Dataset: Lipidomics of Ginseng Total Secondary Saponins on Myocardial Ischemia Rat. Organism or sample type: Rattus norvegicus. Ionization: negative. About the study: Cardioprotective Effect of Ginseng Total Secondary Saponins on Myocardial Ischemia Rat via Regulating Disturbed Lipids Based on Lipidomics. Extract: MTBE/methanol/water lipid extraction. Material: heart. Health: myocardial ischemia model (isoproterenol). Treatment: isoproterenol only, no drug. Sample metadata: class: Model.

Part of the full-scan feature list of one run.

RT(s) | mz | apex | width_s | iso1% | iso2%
749 | 740.522 | 5.8e5 | 5 | 42 | 10
749 | 808.510 | 2.2e4 | 6 | 48 | -
750 | 878.589 | 2.3e6 | 5 | 52 | 13
750 | 812.580 | 1.7e5 | 5 | 54 | 17
750 | 439.295 | 7.2e4 | 5 | 65 | -
750 | 946.578 | 7.0e4 | 5 | 42 | 15
750 | 824.544 | 3.4e4 | 7 | 50 | -
750 | 439.301 | 2.0e4 | 5 | 43 | -
751 | 816.575 | 1.3e5 | 5 | 48 | 10
751 | 812.544 | 6.1e4 | 5 | 48 | 15
751 | 803.196 | 2.5e4 | 5 | 58 | 35
751 | 788.500 | 2.4e4 | 5 | 45 | -
751 | 837.547 | 2.0e4 | 7 | - | -
751 | 774.547 | 1.4e4 | 4 | 63 | 17
752 | 838.596 | 8.9e4 | 5 | 52 | 10
752 | 788.580 | 4.1e4 | 4 | 45 | -
753 | 752.523 | 8.2e4 | 4 | 48 | -
753 | 913.581 | 5.2e4 | 5 | 53 | 13
753 | 862.560 | 1.7e4 | 4 | - | -
753 | 843.583 | 1.6e4 | 4 | - | -
753 | 934.647 | 1.3e4 | 4 | - | -
754 | 778.559 | 1.7e6 | 4 | 39 | 9
754 | 775.596 | 4.3e5 | 4 | 45 | 9
754 | 846.547 | 5.1e4 | 4 | 52 | -
754 | 750.544 | 2.3e4 | 4 | 35 | -
754 | 800.544 | 1.5e4 | 5 | 45 | -
755 | 858.526 | 4.0e4 | 7 | 55 | 13
756 | 790.537 | 2.1e6 | 6 | 46 | 11
756 | 804.574 | 1.5e6 | 5 | 41 | 9
756 | 880.607 | 1.3e5 | 6 | 50 | 14
756 | 402.287 | 5.8e4 | 5 | 38 | -
756 | 872.563 | 2.6e4 | 6 | 42 | -
757 | 801.612 | 2.8e4 | 6 | 37 | -
758 | 838.559 | 8.5e4 | 6 | 45 | 12
758 | 791.522 | 2.0e4 | 4 | - | -
758 | 844.562 | 1.4e4 | 7 | - | -
759 | 854.589 | 4.6e6 | 5 | 49 | 12
759 | 427.295 | 1.6e5 | 5 | 62 | -
759 | 863.564 | 6.0e4 | 5 | 52 | -
759 | 427.301 | 4.1e4 | 5 | 41 | -
759 | 922.578 | 3.8e4 | 6 | 41 | -
759 | 794.570 | 1.6e4 | 5 | 49 | -
759 | 816.554 | 1.4e4 | 4 | - | -
761 | 582.510 | 6.0e4 | 5 | 37 | -
762 | 830.589 | 3.9e6 | 6 | 44 | 11
762 | 415.295 | 1.4e5 | 6 | 47 | -
762 | 898.578 | 6.2e4 | 5 | 62 | 15
762 | 831.573 | 3.9e4 | 6 | 33 | -
762 | 415.300 | 3.1e4 | 4 | 33 | -
762 | 820.561 | 1.3e4 | 5 | - | -
763 | 777.612 | 1.3e4 | 5 | - | -
763 | 770.570 | 1.2e4 | 6 | 58 | -
764 | 716.523 | 8.1e4 | 7 | 43 | -
764 | 775.548 | 3.9e4 | 7 | 48 | -
764 | 841.615 | 1.5e4 | 4 | - | -
765 | 788.543 | 2.1e5 | 6 | 46 | -
766 | 766.537 | 4.9e6 | 6 | 47 | 10
766 | 834.525 | 9.0e4 | 6 | 50 | 14
766 | 804.554 | 4.7e4 | 6 | 51 | -
766 | 792.576 | 2.1e4 | 6 | 55 | -
766 | 767.582 | 1.3e4 | 6 | - | -
766 | 767.596 | 1.3e4 | 5 | - | -
767 | 856.607 | 1.3e5 | 10 | 46 | 14
767 | 789.612 | 2.7e4 | 5 | 37 | -
768 | 868.607 | 6.5e4 | 6 | 49 | 15
768 | 764.580 | 4.8e4 | 5 | 46 | 78
768 | 776.559 | 2.4e4 | 5 | 59 | -
768 | 742.538 | 3.0e6 | 4 | 44 | 9
768 | 810.526 | 8.4e4 | 7 | 40 | 12
768 | 818.591 | 6.4e4 | 7 | 52 | -
769 | 752.559 | 6.2e4 | 5 | 40 | 12
769 | 840.612 | 3.0e4 | 6 | 62 | -
770 | 792.553 | 1.1e6 | 5 | 45 | 10
770 | 882.622 | 3.3e5 | 5 | 52 | 14
770 | 790.596 | 1.9e5 | 5 | 47 | 9
770 | 844.606 | 1.1e5 | 5 | 49 | 13
770 | 860.542 | 4.4e4 | 5 | 54 | -
770 | 815.627 | 3.9e4 | 6 | 37 | 33
770 | 816.531 | 3.5e4 | 4 | 38 | 27
771 | 768.555 | 1.4e5 | 6 | 53 | 15
771 | 816.611 | 2.8e4 | 5 | 46 | -
771 | 802.559 | 2.1e4 | 9 | 48 | -
771 | 950.609 | 1.6e4 | 4 | 47 | -
771 | 836.542 | 1.3e4 | 4 | 59 | -
772 | 780.554 | 2.0e5 | 5 | 44 | 12
772 | 778.575 | 6.5e4 | 5 | 50 | 15
772 | 848.541 | 1.3e4 | 4 | - | -
772 | 853.576 | 1.3e4 | 6 | - | -
773 | 806.590 | 8.8e5 | 5 | 44 | 12
773 | 818.569 | 5.9e4 | 5 | 61 | 12
773 | 874.578 | 5.6e4 | 5 | 41 | -
773 | 403.295 | 3.4e4 | 4 | 39 | -
773 | 756.554 | 2.6e4 | 8 | 54 | -
773 | 730.539 | 1.8e4 | 5 | 45 | -
774 | 962.678 | 6.4e4 | 4 | 56 | 20
775 | 794.569 | 6.5e5 | 4 | 46 | 11
775 | 877.214 | 6.0e4 | 4 | 69 | 43
775 | 862.557 | 4.0e4 | 6 | 54 | -
775 | 908.638 | 1.4e4 | 9 | 47 | -
776 | 832.605 | 3.1e6 | 7 | 49 | 12
776 | 803.627 | 5.5e5 | 6 | 46 | 11
776 | 416.308 | 2.7e4 | 6 | 50 | -
776 | 702.543 | 2.1e4 | 6 | 49 | -
776 | 401.813 | 1.9e4 | 5 | 39 | -
776 | 772.585 | 1.9e4 | 6 | 40 | -
776 | 916.567 | 1.2e4 | 7 | 51 | -
777 | 900.594 | 1.4e5 | 7 | 50 | 15
777 | 858.621 | 1.4e5 | 7 | 58 | 17
777 | 416.303 | 1.0e5 | 7 | 56 | -
777 | 822.577 | 1.8e4 | 7 | - | -
777 | 868.642 | 1.7e4 | 8 | 53 | -
777 | 849.596 | 1.5e4 | 7 | 47 | -
777 | 794.550 | 1.5e4 | 4 | 53 | -
778 | 871.615 | 3.4e4 | 7 | 48 | 17
778 | 427.829 | 1.6e4 | 5 | - | -
779 | 855.657 | 4.0e5 | 5 | 50 | 13
779 | 829.642 | 3.7e5 | 5 | 48 | 12
779 | 923.646 | 3.2e4 | 6 | 43 | -
779 | 884.637 | 1.8e4 | 9 | 72 | -
779 | 414.821 | 1.5e4 | 5 | 38 | -
779 | 728.559 | 1.2e4 | 6 | - | -
780 | 610.540 | 2.1e5 | 4 | 40 | 6
780 | 718.538 | 7.5e4 | 5 | 44 | -
780 | 897.629 | 3.0e4 | 5 | 65 | -
780 | 564.535 | 2.2e4 | 4 | - | -
780 | 707.526 | 2.0e4 | 4 | - | -
780 | 816.574 | 1.7e4 | 6 | 48 | -
781 | 820.584 | 2.8e4 | 5 | 44 | -
781 | 842.590 | 1.2e4 | 8 | 53 | -
782 | 744.552 | 1.2e6 | 5 | 41 | 9
782 | 1185.733 | 2.6e5 | 16 | 73 | 28
782 | 812.540 | 9.4e4 | 6 | 41 | 8
782 | 636.556 | 5.9e4 | 5 | 50 | 9
782 | 863.483 | 2.3e4 | 18 | - | -
782 | 820.605 | 1.6e4 | 6 | 54 | -
782 | 592.363 | 1.5e4 | 10 | 50 | -
782 | 802.558 | 1.2e4 | 15 | - | -
783 | 770.569 | 8.5e4 | 7 | 42 | 13
783 | 910.653 | 1.5e4 | 7 | 69 | -
783 | 880.528 | 1.2e4 | 7 | 51 | -
784 | 805.643 | 2.6e4 | 5 | 62 | 14
784 | 976.693 | 1.5e4 | 5 | 65 | -
785 | 846.621 | 5.8e4 | 6 | 48 | 13
785 | 688.587 | 1.5e4 | 8 | 47 | -
785 | 875.684 | 1.4e4 | 4 | 50 | -
786 | 792.611 | 5.0e4 | 5 | 46 | 14
787 | 817.642 | 2.1e5 | 6 | 48 | 13
787 | 780.589 | 6.7e4 | 6 | 52 | 14
787 | 885.629 | 2.8e4 | 5 | 55 | -
788 | 612.556 | 1.8e4 | 7 | 38 | -
788 | 869.674 | 1.3e4 | 7 | 55 | -
789 | 843.657 | 3.2e5 | 6 | 50 | 12
789 | 822.601 | 2.5e4 | 5 | 62 | -
789 | 421.829 | 1.4e4 | 5 | 39 | -
790 | 624.556 | 5.0e4 | 5 | 39 | -
790 | 911.645 | 4.8e4 | 6 | 65 | 16
790 | 796.585 | 2.4e4 | 9 | 43 | -
790 | 759.557 | 1.5e4 | 4 | 39 | -
791 | 758.570 | 2.3e4 | 6 | 41 | 26
791 | 872.616 | 1.5e4 | 5 | 50 | -
791 | 679.506 | 1.3e4 | 5 | 43 | -
792 | 733.541 | 3.7e5 | 5 | 45 | 9
792 | 689.535 | 1.1e5 | 5 | 45 | 12
792 | 732.545 | 9.0e4 | 5 | - | -
792 | 650.572 | 8.3e4 | 4 | 49 | 12
792 | 834.622 | 6.5e4 | 5 | 44 | 11
792 | 676.587 | 2.0e4 | 5 | - | -
793 | 990.709 | 1.2e5 | 4 | 55 | 17
793 | 860.637 | 8.7e4 | 5 | 43 | 12
793 | 1016.725 | 4.9e4 | 7 | 61 | 19
793 | 657.510 | 1.9e4 | 5 | 34 | -
793 | 1058.696 | 1.8e4 | 4 | - | -
793 | 928.624 | 1.2e4 | 4 | - | -
794 | 683.526 | 8.2e4 | 5 | 47 | 10
794 | 936.668 | 1.8e4 | 5 | 50 | -
794 | 682.530 | 1.8e4 | 5 | - | -
794 | 730.574 | 1.8e4 | 5 | 53 | -
796 | 857.672 | 1.4e6 | 7 | 46 | 11
796 | 925.661 | 1.5e5 | 9 | 53 | 15
796 | 709.542 | 6.8e4 | 7 | 43 | 8
796 | 428.837 | 5.4e4 | 7 | 49 | -
796 | 993.649 | 2.4e4 | 10 | 50 | -
796 | 708.546 | 1.7e4 | 6 | 19 | -
796 | 665.535 | 1.7e4 | 6 | - | -
796 | 874.664 | 1.5e4 | 8 | 54 | -
797 | 831.657 | 1.1e6 | 6 | 49 | 12
797 | 899.646 | 1.6e5 | 7 | 54 | 15
797 | 415.829 | 4.0e4 | 6 | 44 | -
797 | 967.634 | 2.3e4 | 7 | 50 | -
797 | 848.649 | 1.9e4 | 7 | 36 | -
797 | 912.669 | 1.6e4 | 5 | - | -
797 | 915.619 | 1.5e4 | 5 | 44 | -
797 | 941.636 | 1.3e4 | 8 | 35 | -
797 | 821.630 | 1.3e4 | 7 | 54 | -
798 | 886.653 | 2.2e4 | 8 | 37 | -
798 | 847.645 | 1.4e4 | 8 | - | -
799 | 951.233 | 6.8e4 | 5 | 78 | 58
799 | 848.616 | 2.8e4 | 5 | 56 | 18
799 | 883.689 | 2.4e4 | 5 | 49 | -
799 | 746.570 | 1.9e4 | 6 | 39 | -
799 | 844.605 | 1.7e4 | 6 | 56 | -
799 | 592.567 | 1.5e4 | 6 | 39 | -
800 | 638.572 | 1.7e5 | 5 | 38 | 7
800 | 772.585 | 3.4e4 | 6 | 46 | -
800 | 677.583 | 2.2e4 | 5 | 40 | -
800 | 854.671 | 2.0e4 | 6 | 52 | 13
800 | 822.601 | 1.8e4 | 5 | 48 | -
801 | 690.603 | 2.7e5 | 5 | 44 | 10
801 | 1188.753 | 2.8e4 | 26 | - | -
801 | 828.656 | 2.0e4 | 5 | 51 | -
801 | 644.598 | 1.6e4 | 5 | - | -
803 | 664.587 | 1.9e5 | 6 | 40 | 9
803 | 707.593 | 4.7e4 | 6 | 34 | -
803 | 681.577 | 3.7e4 | 5 | 37 | -
803 | 729.614 | 3.7e4 | 6 | 49 | -
803 | 703.598 | 3.2e4 | 5 | 49 | -
803 | 680.574 | 2.7e4 | 6 | - | -
803 | 798.601 | 2.0e4 | 6 | 44 | -
803 | 655.562 | 1.6e4 | 7 | 45 | -
803 | 654.558 | 1.6e4 | 5 | - | -
803 | 732.575 | 1.4e4 | 5 | - | -
803 | 618.582 | 1.3e4 | 6 | 50 | -
803 | 758.591 | 1.2e4 | 5 | 48 | -
804 | 1004.724 | 5.2e4 | 5 | 57 | 20
804 | 740.492 | 3.4e4 | 19 | - | -
804 | 824.617 | 1.2e4 | 5 | - | -
805 | 853.575 | 2.5e4 | 16 | - | -
805 | 833.676 | 2.3e4 | 5 | 64 | 13
805 | 859.693 | 2.1e4 | 6 | 66 | 16
807 | 640.588 | 1.2e4 | 4 | - | -
808 | 845.672 | 1.0e6 | 5 | 46 | 12
808 | 913.661 | 1.7e5 | 5 | 49 | 15
808 | 871.690 | 7.1e4 | 8 | 62 | 18
808 | 422.837 | 4.3e4 | 5 | 48 | -
808 | 981.649 | 3.5e4 | 6 | 48 | 15
808 | 862.665 | 1.6e4 | 5 | 51 | -
808 | 939.676 | 1.2e4 | 8 | 71 | -
809 | 929.636 | 1.6e4 | 5 | 45 | -
809 | 835.645 | 1.2e4 | 8 | 54 | 32
810 | 652.587 | 6.3e4 | 4 | 44 | -
811 | 842.671 | 1.3e4 | 5 | 59 | 15
812 | 678.603 | 2.5e5 | 5 | 45 | 9
812 | 685.542 | 2.6e4 | 4 | 40 | -
812 | 717.614 | 1.9e4 | 5 | 60 | -
812 | 695.593 | 1.6e4 | 5 | 52 | -
812 | 888.669 | 1.6e4 | 8 | 72 | 17
812 | 704.619 | 1.6e4 | 5 | 37 | -
812 | 938.684 | 1.3e4 | 5 | 52 | -
812 | 632.598 | 1.2e4 | 7 | 50 | -
813 | 1018.741 | 8.2e4 | 7 | 56 | 20
813 | 711.557 | 8.0e4 | 4 | 47 | 7
813 | 710.561 | 2.1e4 | 4 | - | -
813 | 1086.730 | 1.8e4 | 5 | 55 | 28
816 | 914.685 | 1.8e4 | 5 | 44 | -
818 | 995.666 | 4.8e4 | 7 | 54 | 14
818 | 885.705 | 4.4e4 | 6 | 47 | 14
818 | 917.649 | 1.3e4 | 7 | 41 | -
819 | 859.689 | 1.7e6 | 6 | 51 | 12
819 | 927.677 | 2.3e5 | 7 | 58 | 15
819 | 429.845 | 5.0e4 | 7 | 66 | -
819 | 849.661 | 2.3e4 | 7 | 55 | 23
819 | 943.652 | 2.2e4 | 7 | 57 | -
819 | 876.681 | 2.2e4 | 6 | 45 | 16
819 | 429.850 | 1.4e4 | 6 | 50 | -
820 | 850.632 | 1.4e4 | 6 | 53 | 16
821 | 666.603 | 2.1e5 | 6 | 43 | 10
821 | 731.630 | 4.3e4 | 7 | 50 | 12
821 | 723.502 | 4.0e4 | 42 | 33 | -
821 | 760.607 | 2.7e4 | 9 | 43 | 13
821 | 705.614 | 2.7e4 | 6 | 44 | -
821 | 683.593 | 2.1e4 | 9 | 31 | 16
821 | 646.614 | 1.8e4 | 10 | 58 | -
821 | 734.591 | 1.6e4 | 6 | 42 | -
821 | 620.598 | 1.5e4 | 6 | 32 | -
822 | 692.618 | 6.4e5 | 7 | 45 | 10
822 | 856.687 | 3.7e4 | 6 | 52 | 17
822 | 800.617 | 1.6e4 | 7 | 51 | -
823 | 1025.253 | 6.3e4 | 5 | 96 | 75
823 | 709.609 | 3.5e4 | 7 | 43 | 7
823 | 682.590 | 2.5e4 | 10 | - | -
823 | 1189.763 | 1.6e4 | 35 | 58 | 24
823 | 718.635 | 1.5e4 | 6 | 54 | -
824 | 771.638 | 1.4e4 | 5 | 54 | -
827 | 715.470 | 1.9e4 | 19 | - | -
829 | 873.707 | 1.3e5 | 7 | 54 | 14
829 | 941.695 | 2.9e4 | 7 | 57 | 16
830 | 713.473 | 5.4e4 | 43 | 39 | -
830 | 826.559 | 4.4e4 | 19 | 43 | 26
832 | 680.619 | 2.3e5 | 5 | 46 | 10
832 | 706.635 | 4.3e4 | 7 | 49 | 11
832 | 748.607 | 2.2e4 | 7 | 44 | 13
832 | 719.631 | 2.2e4 | 5 | 52 | -
832 | 697.609 | 2.2e4 | 7 | 45 | -
832 | 670.591 | 1.8e4 | 7 | 40 | 37
837 | 1009.750 | 1.7e4 | 5 | 62 | -
842 | 694.635 | 4.5e5 | 5 | 44 | 10
842 | 711.626 | 3.0e4 | 8 | 44 | 8
842 | 684.606 | 3.0e4 | 8 | 48 | 37
842 | 762.623 | 2.9e4 | 8 | 46 | 11
842 | 887.723 | 2.8e4 | 8 | 56 | 14
842 | 720.651 | 2.1e4 | 8 | 41 | -
842 | 733.646 | 1.2e4 | 9 | 48 | -
844 | 828.650 | 2.0e4 | 7 | 58 | 17
844 | 648.631 | 1.5e4 | 8 | 57 | -
849 | 1099.275 | 3.8e4 | 5 | 97 | 82
853 | 708.651 | 3.7e4 | 8 | 46 | 11
881 | 1173.293 | 1.2e4 | 8 | 101 | 81
902 | 853.575 | 2.8e4 | 23 | 45 | 10
902 | 723.477 | 1.2e4 | 21 | 47 | -
904 | 740.491 | 3.7e4 | 24 | 38 | 8
904 | 828.552 | 1.4e4 | 22 | 40 | -
911 | 827.560 | 1.9e4 | 24 | - | -
931 | 740.492 | 2.8e4 | 23 | - | -
933 | 826.558 | 3.7e4 | 23 | - | -
938 | 715.470 | 1.3e4 | 23 | 40 | -
942 | 853.576 | 2.3e4 | 22 | 35 | -
942 | 741.495 | 1.2e4 | 22 | 20 | -
943 | 713.473 | 4.1e4 | 24 | 39 | -
943 | 827.561 | 1.8e4 | 23 | - | -
968 | 740.492 | 2.4e4 | 24 | - | -
974 | 826.558 | 2.7e4 | 26 | - | -
974 | 714.477 | 1.4e4 | 25 | - | -
977 | 713.473 | 3.4e4 | 25 | - | -
977 | 853.577 | 1.9e4 | 23 | 38 | 10
977 | 827.562 | 1.3e4 | 26 | - | -
